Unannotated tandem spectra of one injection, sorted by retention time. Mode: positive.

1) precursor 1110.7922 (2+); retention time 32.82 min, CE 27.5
158.9642:12 226.9519:90 228.9292:3 242.9257:2 294.9399:13 362.9271:87 430.9149:100 430.9449:3 498.9023:23 566.8898:16 634.8757:8 702.8654:7 770.8547:4 838.8419:3

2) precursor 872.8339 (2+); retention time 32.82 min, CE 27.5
158.9644:29 198.8607:3 219.3918:3 226.9518:100 229.1330:4 229.1435:3 242.9259:4 261.4145:3 294.9396:6 333.0981:3 337.2905:3 362.9267:42 430.9151:55 433.9533:3 472.3925:3 498.9027:13 566.8909:13 634.8768:8 702.8619:5 943.1788:3 1051.7743:3 1708.4011:3

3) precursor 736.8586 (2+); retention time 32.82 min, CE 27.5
110.3107:2 126.5026:2 158.9643:26 202.2064:2 209.1198:2 226.9519:100 238.6520:2 270.9784:2 294.9393:5 308.1450:2 352.4674:2 362.9270:36 430.9147:25 464.9202:5 498.9008:4 730.1077:2 757.8181:3 778.9068:3 1084.2096:3 1280.8517:3 1304.3236:3 1328.9026:2

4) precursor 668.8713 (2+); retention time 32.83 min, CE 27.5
92.3526:7 93.6136:5 97.0077:17 103.8348:5 105.5937:5 147.8205:6 158.9644:36 170.9994:5 202.2683:6 210.0464:6 214.4955:6 226.9519:100 299.1347:5 322.8698:6 362.9269:33 430.9142:20 492.4544:6 697.4434:7 873.7126:6 876.0989:6 916.0795:7 1246.5065:6

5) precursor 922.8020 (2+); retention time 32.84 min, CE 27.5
158.9644:13 174.9388:5 226.9518:77 229.5180:5 242.9260:100 294.9398:5 310.9141:13 362.9272:25 378.9011:36 387.9490:5 430.9150:18 446.8296:5 446.8890:24 448.0070:4 450.1116:5 997.8621:5 1097.5681:5 1460.6659:5 1480.5381:6 1671.9657:5 1696.7434:5 1836.0404:5

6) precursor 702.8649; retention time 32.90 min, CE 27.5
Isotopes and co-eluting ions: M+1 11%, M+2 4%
90.9773:12 97.0081:3 158.9645:19 226.9520:100 294.9402:3 362.9259:6

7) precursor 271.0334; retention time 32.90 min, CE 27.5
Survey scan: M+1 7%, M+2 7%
67.9227:6 97.0058:11 97.0090:12 99.0811:5 102.0014:5 118.1385:6 135.0032:100 159.0208:9 267.7417:5

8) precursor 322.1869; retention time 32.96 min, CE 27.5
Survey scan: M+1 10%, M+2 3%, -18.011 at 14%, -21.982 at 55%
57.0523:41 97.0061:85 97.0091:100 106.8837:50 112.9518:46 136.9369:46 157.0502:73 187.0972:67

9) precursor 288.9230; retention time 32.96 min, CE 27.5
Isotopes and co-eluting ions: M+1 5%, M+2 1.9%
66.0618:13 66.0638:6 90.9773:100 97.0075:7 220.9352:13

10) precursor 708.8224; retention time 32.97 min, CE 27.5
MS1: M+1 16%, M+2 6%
97.0054:11 97.0086:12 220.9349:6 231.7732:6 232.9082:41 239.1941:6 288.9218:7 300.8961:100 368.8227:7 368.8831:33 423.4021:6 439.8030:7 493.2868:6

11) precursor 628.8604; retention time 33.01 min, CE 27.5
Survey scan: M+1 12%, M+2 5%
66.0701:93 90.9773:27 93.0667:8 97.0059:17 97.0091:12 133.1361:8 161.0814:11 167.9645:8 206.8404:8 220.9348:30 288.9223:100 455.7856:8 537.1628:9 553.6566:8 567.3719:10

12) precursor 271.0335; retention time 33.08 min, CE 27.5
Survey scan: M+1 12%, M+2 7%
57.0706:12 74.0766:10 97.0058:27 97.0090:21 131.1226:11 135.0033:100 138.1214:10 159.0209:17 183.1146:10 228.9250:10

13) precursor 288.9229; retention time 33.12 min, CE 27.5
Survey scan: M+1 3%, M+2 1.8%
90.9773:100 220.9349:18

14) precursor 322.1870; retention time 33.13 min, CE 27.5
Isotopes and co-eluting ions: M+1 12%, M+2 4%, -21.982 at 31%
65.8953:100 65.8972:20 69.0591:8 75.0153:8 80.9094:9 97.0084:27 101.0605:8 132.9009:8 163.0785:10 165.9788:8 169.1815:9 180.8949:23 187.0973:17 201.1250:9

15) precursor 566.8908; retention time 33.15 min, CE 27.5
427.0576:17 430.7945:61 430.8552:100

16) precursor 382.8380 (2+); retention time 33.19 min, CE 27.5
55.3696:5 55.3741:5 65.8269:75 81.6739:5 83.9279:5 97.0057:10 97.0089:14 107.0738:5 109.0294:5 142.9389:8 164.9208:100 192.8418:6 200.2820:5 232.6735:6 252.9912:5 284.8705:22 289.8716:5 293.6073:6 417.6823:5 426.8877:6 528.2297:5 575.2729:5

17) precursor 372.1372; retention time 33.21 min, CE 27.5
63.9124:35 90.9774:45 97.0069:100 98.9847:89 103.0395:38 152.9694:34 174.9925:55 218.2563:38 248.7402:37 333.7523:38

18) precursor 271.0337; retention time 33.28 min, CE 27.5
97.0058:61 97.0086:100 135.0032:64 159.0212:58 164.9211:52 228.9245:67

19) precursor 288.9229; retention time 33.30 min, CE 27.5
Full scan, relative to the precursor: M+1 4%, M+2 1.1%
90.9773:100 220.9350:19

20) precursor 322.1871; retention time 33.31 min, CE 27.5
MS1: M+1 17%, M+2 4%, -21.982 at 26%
96.0486:29 97.0086:100 139.1145:28 180.8945:61 187.0970:32 237.2542:30

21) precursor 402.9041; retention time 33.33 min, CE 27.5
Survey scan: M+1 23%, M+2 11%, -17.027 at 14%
57.2686:10 63.5718:9 66.2234:15 66.2250:100 68.6805:10 69.3034:9 77.4694:9 90.9773:71 97.0077:37 97.8173:10 103.7104:8 116.7830:12 116.7870:9 220.9350:23 261.6144:10

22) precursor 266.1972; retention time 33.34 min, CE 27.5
59.0500:70 87.0448:58 97.0067:100 101.0602:48 115.0760:58 117.0915:33 118.0584:26 159.1170:51 161.0603:57 203.1069:40 220.1337:49

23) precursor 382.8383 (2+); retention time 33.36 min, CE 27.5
55.6618:5 59.8395:4 66.0037:51 66.4638:4 77.5660:4 77.7536:5 92.8203:4 97.0079:16 104.0282:4 107.2691:4 159.7621:4 164.9208:100 182.4214:4 183.0562:4 186.3017:5 190.4704:4 193.6499:4 211.4761:4 271.4995:4 284.8706:25 438.5842:5 642.0977:5

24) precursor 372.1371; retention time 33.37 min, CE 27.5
66.0429:29 69.0830:24 74.0844:26 97.0069:100 98.9847:72 103.0397:35 108.8896:25 160.9067:32 165.2113:28 172.0444:25 174.9920:40 203.0991:29 251.0006:31 325.1399:26 335.9498:30

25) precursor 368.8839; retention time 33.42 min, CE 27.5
66.9262:6 90.9773:45 97.0085:16 108.9673:6 123.8355:6 164.9209:100 194.9014:7 222.1754:6 232.9085:67 256.3078:7 263.0983:7 300.8351:47 318.8456:59 327.0787:27 336.8571:9 341.8619:14 360.8930:64

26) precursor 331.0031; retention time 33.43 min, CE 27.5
80.9485:22 97.0053:8 97.0082:21 98.9848:100 110.1258:7 159.0420:30 176.9897:13 302.8678:31

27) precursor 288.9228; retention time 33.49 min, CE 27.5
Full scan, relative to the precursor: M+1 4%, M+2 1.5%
90.9773:100 97.0067:3 220.9350:18

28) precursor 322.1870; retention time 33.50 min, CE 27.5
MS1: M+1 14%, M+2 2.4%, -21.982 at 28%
64.0780:29 97.0064:100 131.9600:31 132.0588:28 157.0499:60 180.8951:53 187.0967:78 193.9199:31 215.9824:32 287.7188:29 295.2719:30 295.8228:33

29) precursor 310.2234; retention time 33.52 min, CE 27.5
59.0501:18 75.0398:8 91.9108:8 97.0079:29 101.0603:100 164.9207:56 184.9903:9 206.9834:8 252.0247:10

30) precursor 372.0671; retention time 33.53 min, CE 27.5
77.0820:26 90.9771:33 97.0071:100 98.9847:60 174.9922:59 190.8541:30 234.7668:33 301.1576:32 313.0081:30 327.0782:33 338.2582:31

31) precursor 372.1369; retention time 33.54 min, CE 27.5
76.0163:32 90.9774:33 97.0062:79 97.0092:60 98.9847:100 135.8711:33 174.9927:68 250.9994:37 262.1457:32 266.3055:33 316.9282:44 327.0785:47 360.8686:39

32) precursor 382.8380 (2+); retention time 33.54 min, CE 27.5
53.5390:4 62.7588:5 63.3709:4 66.4348:13 66.4368:19 82.5932:5 84.7596:4 97.0074:14 136.3152:4 158.5666:5 158.5730:5 164.9209:100 184.0134:4 241.3810:4 284.8704:24 287.2612:4 327.8114:5 344.1082:5 442.4294:4 517.1026:4 650.5780:5 735.4489:5

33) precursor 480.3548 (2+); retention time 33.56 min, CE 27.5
68.1307:32 90.9772:50 96.9243:35 97.0079:100 98.7914:35 111.7182:40 135.1584:53 163.2166:40 196.8741:39 223.3158:42 233.8535:36 246.0639:38 282.9059:74 315.9601:36 334.6249:47 351.8904:41 432.4120:44 692.7722:42 749.5871:43 757.9994:41 776.1812:40 879.3989:46

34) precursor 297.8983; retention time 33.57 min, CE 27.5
66.0640:26 66.0659:100 72.0180:11 97.0060:34 121.1484:12 138.9428:9 151.9765:10 234.1437:12 240.0685:10 253.0588:11

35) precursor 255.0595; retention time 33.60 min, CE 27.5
67.0660:26 69.9261:29 79.8912:27 81.0706:34 95.0862:50 97.0085:70 98.9850:31 103.0759:27 109.1017:32 114.0407:27 149.1329:52 195.1384:100 201.1643:32 237.1856:40 255.0594:87

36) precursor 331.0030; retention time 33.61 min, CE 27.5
80.9486:12 81.8795:6 97.0071:25 98.9848:100 109.0143:6 125.9318:7 159.0421:34 161.8687:8 176.9897:9 226.2221:8 302.8678:19 322.3478:8

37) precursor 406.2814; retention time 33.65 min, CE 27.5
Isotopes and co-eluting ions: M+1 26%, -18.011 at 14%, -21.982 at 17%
55.9001:14 60.8853:14 78.0348:15 82.9787:15 97.0062:34 97.0091:33 125.0394:17 133.1099:17 142.9390:30 148.1878:15 164.9209:100 182.7861:17 185.0811:15 217.9250:17 217.9937:15 262.8886:44 286.8857:17 386.6832:15

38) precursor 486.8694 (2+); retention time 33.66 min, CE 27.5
77.1864:18 80.2670:17 84.5583:15 90.7071:18 90.9772:72 97.0078:44 101.3095:14 108.7489:19 120.1319:15 193.7511:17 220.9351:51 282.9049:23 288.9225:52 323.4514:21 350.8934:100 382.7435:18 447.6102:18 474.1508:18 538.1588:17 643.6982:21 969.6289:18

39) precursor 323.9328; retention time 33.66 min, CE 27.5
59.0500:35 88.0691:33 89.0602:43 97.0063:100 97.0091:41 97.9955:37 100.9921:34 101.0603:43 130.0424:43 142.0129:32 149.0232:53 244.0523:36 267.8043:38 314.0106:37

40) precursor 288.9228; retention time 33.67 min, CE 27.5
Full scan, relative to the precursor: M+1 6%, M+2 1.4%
90.9773:100 97.0062:2 220.9350:18

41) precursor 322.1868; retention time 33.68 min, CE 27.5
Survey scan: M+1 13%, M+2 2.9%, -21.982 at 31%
97.0073:100 111.0444:41 145.1228:27 157.0500:28 181.1282:28 187.0967:62 277.1868:30 295.6869:40 320.1136:31

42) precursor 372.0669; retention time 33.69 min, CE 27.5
66.0551:100 90.9773:14 97.0055:11 97.0082:28 98.9848:14 133.1025:10 141.9197:9 174.9929:17 208.9939:11 217.2134:8 311.0535:8 325.3771:9 327.0779:15 341.7910:8 365.4146:8

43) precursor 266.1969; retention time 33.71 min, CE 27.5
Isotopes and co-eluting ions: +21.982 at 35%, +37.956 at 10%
52.9651:27 59.0500:67 67.9195:27 68.0548:28 79.9349:29 84.9602:31 87.0445:66 97.0056:54 97.0086:71 101.0602:82 115.0759:71 152.0985:33 159.1167:41 161.0601:100 199.0462:28 203.1069:43 218.2595:29 220.1333:37 253.9100:27 260.9818:30 261.8055:28

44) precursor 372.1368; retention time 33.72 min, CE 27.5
64.9329:6 65.9704:100 90.9772:11 97.0061:24 98.9847:22 110.9064:8 164.9208:9 174.9927:17 208.7967:7 209.1964:7 218.0452:9 242.2958:8 269.0827:8 327.0786:14

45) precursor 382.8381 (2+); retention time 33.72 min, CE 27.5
66.2578:10 66.2597:33 68.6599:5 96.9849:4 97.0076:14 102.2966:6 135.6721:5 164.9209:100 200.6173:5 264.5367:5 284.8702:27 355.4383:5 373.2235:5 373.9451:5 399.0518:5 516.1003:5 534.0034:5 694.4528:5 730.3796:5 742.3449:5 757.8591:6 765.2643:6

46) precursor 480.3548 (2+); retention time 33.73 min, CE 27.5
76.4005:48 77.7249:49 91.8490:51 97.0058:99 97.0087:100 108.0750:55 160.4256:57 194.0230:48 204.0856:51 205.5032:51 220.9346:68 241.9774:47 282.9054:60 300.9158:77 342.9630:56 386.8086:56 394.0916:54 497.8729:52 647.5215:59 730.3343:64 757.9643:67 796.1740:57

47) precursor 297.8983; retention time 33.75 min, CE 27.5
63.9400:54 97.0060:100 97.0087:93 97.1020:54 164.2088:51 180.9172:59 192.8534:50 211.9437:55 288.2846:53

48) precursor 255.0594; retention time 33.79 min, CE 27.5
57.0707:39 67.9514:25 69.0706:38 70.9063:25 76.0984:26 81.0707:55 95.0861:33 97.0055:33 97.0083:78 98.9848:48 99.9727:32 109.1018:47 121.1016:57 173.1322:26 195.1384:82 237.1853:44 255.0593:100

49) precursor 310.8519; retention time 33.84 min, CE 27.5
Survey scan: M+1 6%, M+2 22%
54.9993:6 73.9060:6 97.0072:19 164.1429:5 164.9209:100 195.7819:6 200.1419:7 205.8900:6 277.2244:6 293.2116:9

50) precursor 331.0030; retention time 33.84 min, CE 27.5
80.9485:7 83.1076:7 88.0445:6 97.0064:19 97.0093:7 98.9848:100 120.9532:7 149.0192:7 155.8789:7 159.0419:24 167.1223:6 176.9894:16 302.8678:20

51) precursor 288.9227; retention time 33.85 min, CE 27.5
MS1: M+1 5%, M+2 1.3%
90.9773:100 220.9349:18

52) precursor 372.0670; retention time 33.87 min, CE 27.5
50.0200:8 54.0729:9 65.9972:100 67.0963:8 69.9464:8 97.0071:38 98.9848:27 134.8955:9 164.9218:11 174.9926:21 212.1025:8 212.1158:8 242.0705:11 277.2766:11 286.2431:10 315.3753:10 327.0782:17

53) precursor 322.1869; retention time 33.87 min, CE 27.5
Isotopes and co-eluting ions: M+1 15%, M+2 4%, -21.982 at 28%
53.0468:40 89.0604:39 97.0066:88 97.0094:40 172.8399:46 180.8953:59 187.0969:100 212.1425:43 221.9709:38 236.9767:44

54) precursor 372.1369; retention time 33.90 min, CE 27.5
97.0072:100 158.9141:19 174.9925:19 184.1568:17 196.2427:17 244.9026:31 268.1927:21 314.9746:23 327.0786:23

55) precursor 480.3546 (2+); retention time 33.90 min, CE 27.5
90.8343:21 90.9773:69 97.0049:26 97.0078:100 125.1340:20 145.8950:20 194.4636:21 207.6998:23 220.9353:27 249.4848:23 285.7255:24 293.3425:22 300.9159:25 486.8149:23 487.2730:25 698.6654:26

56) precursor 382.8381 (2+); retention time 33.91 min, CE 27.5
65.2568:4 66.2577:6 66.2596:33 78.4928:4 97.0081:13 133.7950:4 146.4196:4 151.9026:4 155.1102:4 164.9209:100 221.1171:4 272.8195:4 284.8707:17 301.1162:5 309.7665:5 341.2310:4 348.6875:5 397.7911:4 445.4449:4 504.1577:4 674.1841:5 734.6379:5

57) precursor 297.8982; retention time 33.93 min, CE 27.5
50.8969:15 78.0550:17 86.8857:17 97.0077:100 175.2000:17 229.0134:23

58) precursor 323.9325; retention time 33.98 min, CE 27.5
57.0707:34 78.0324:35 97.0064:100 101.0602:71 139.1837:32 149.0237:87 157.9189:31 197.9545:39 203.9833:36 284.0410:37 311.0205:37

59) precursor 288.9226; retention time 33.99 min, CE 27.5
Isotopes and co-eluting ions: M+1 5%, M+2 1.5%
65.9016:9 65.9035:3 90.9773:100 97.0085:3 220.9349:17

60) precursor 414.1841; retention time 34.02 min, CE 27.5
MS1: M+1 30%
67.0138:46 70.9083:48 72.9170:41 80.9486:78 97.0061:100 97.0089:73 158.8751:51 240.1554:54

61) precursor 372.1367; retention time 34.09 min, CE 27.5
66.0467:100 66.0488:35 92.9013:11 94.0311:13 97.0070:45 98.9849:27 155.1790:11 174.9930:20 314.3539:12 327.0788:23

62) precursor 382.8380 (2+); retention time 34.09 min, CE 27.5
55.8347:4 61.8193:4 65.7383:65 65.7402:10 67.0974:4 80.9489:4 87.6660:4 97.0065:21 100.5131:4 109.2553:4 121.8407:4 142.9389:5 151.2332:4 164.9209:100 168.4865:5 170.0827:4 211.8398:5 245.2737:4 284.8703:25 662.7683:5 671.9184:4 750.7375:5

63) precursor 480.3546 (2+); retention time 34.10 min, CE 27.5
80.9485:37 88.6532:30 95.1321:33 97.0066:100 100.1095:31 101.0714:32 104.8292:29 113.2884:34 134.9024:33 204.2544:30 226.2372:35 282.9057:59 300.9164:34 327.8646:29 350.8936:38 354.8292:35 403.8963:38 441.5393:39 501.2763:33 507.4473:36 525.4027:37 613.3268:34

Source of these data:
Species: Homo sapiens
MS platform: Thermo Q Exactive Orbitrap
Preparation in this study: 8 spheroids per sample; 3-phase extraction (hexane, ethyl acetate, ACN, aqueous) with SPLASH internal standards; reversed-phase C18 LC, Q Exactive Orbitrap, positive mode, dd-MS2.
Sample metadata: time: day 6; material: Adipocyte spheroids; strain: TERT-hWA; method: hexane phase; reversed phase C18; positive mode; treatment: adipogenic differentiation cocktail; extract: hexane phase
Title: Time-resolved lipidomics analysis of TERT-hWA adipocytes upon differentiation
